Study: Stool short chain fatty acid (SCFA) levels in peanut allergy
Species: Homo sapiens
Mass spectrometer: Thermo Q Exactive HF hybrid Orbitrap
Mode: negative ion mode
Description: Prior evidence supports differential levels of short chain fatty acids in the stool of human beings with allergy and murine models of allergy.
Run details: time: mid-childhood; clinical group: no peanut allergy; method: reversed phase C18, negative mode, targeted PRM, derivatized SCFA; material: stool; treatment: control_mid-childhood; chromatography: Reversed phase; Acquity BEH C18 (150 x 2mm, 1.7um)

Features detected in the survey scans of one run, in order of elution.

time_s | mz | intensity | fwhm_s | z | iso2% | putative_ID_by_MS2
499 | 339.1001 | 1.6e5 | 5 | - | - |
499 | 403.1008 | 9.7e4 | 5 | - | - |
499 | 349.9721 | 8.7e4 | 13 | - | - |
499 | 227.1069 | 8.1e4 | 1 | - | - |
499 | 489.1958 | 6.8e4 | 4 | - | - |
499 | 448.2032 | 6.8e4 | 2 | 1 | - |
499 | 223.0853 | 6.4e4 | 2 | - | - |
499 | 222.0884 | 5.6e6 | 5 | 1 | - | C10H12N3O3-
499 | 225.1677 | 5.2e5 | 2 | - | - |
499 | 193.0725 | 1.5e5 | 2 | - | - |
499 | 198.0780 | 1.1e5 | 3 | - | - |
499 | 176.0458 | 8.7e4 | 5 | - | - |
500 | 163.0616 | 5.7e5 | 2 | 1 | - |
500 | 175.0617 | 3.4e5 | 2 | 1 | - |
500 | 157.0510 | 2.7e5 | 2 | - | - |
500 | 164.0456 | 2.5e5 | 2 | 1 | - |
500 | 189.0775 | 2.5e5 | 2 | - | - |
500 | 159.0667 | 2.5e5 | 2 | - | - |
500 | 202.0728 | 2.2e5 | 2 | - | - |
500 | 187.0618 | 2.1e5 | 2 | - | - |
500 | 186.0779 | 2.0e5 | 2 | - | - |
500 | 171.0668 | 2.0e5 | 2 | - | - |
500 | 177.0774 | 2.0e5 | 2 | - | - |
500 | 166.0613 | 1.9e5 | 2 | - | - |
500 | 162.0663 | 1.9e5 | 2 | - | - |
500 | 152.0455 | 1.8e5 | 2 | - | - |
500 | 161.0460 | 1.8e5 | 2 | - | - |
500 | 160.0507 | 1.8e5 | 2 | - | - |
500 | 178.0614 | 1.8e5 | 2 | - | - |
500 | 172.0620 | 1.7e5 | 2 | - | - |
500 | 196.9714 | 1.6e5 | 2 | - | - |
500 | 179.0567 | 1.5e5 | 2 | - | - |
500 | 193.0725 | 1.5e5 | 1 | - | - |
500 | 190.0728 | 1.5e5 | 2 | - | - |
500 | 191.0568 | 1.5e5 | 2 | - | - |
500 | 205.0726 | 1.5e5 | 2 | - | - |
500 | 216.0888 | 1.4e5 | 3 | - | - |
500 | 173.0461 | 1.4e5 | 2 | - | - |
500 | 201.0776 | 1.3e5 | 3 | - | - |
500 | 155.0452 | 1.2e5 | 2 | - | - |
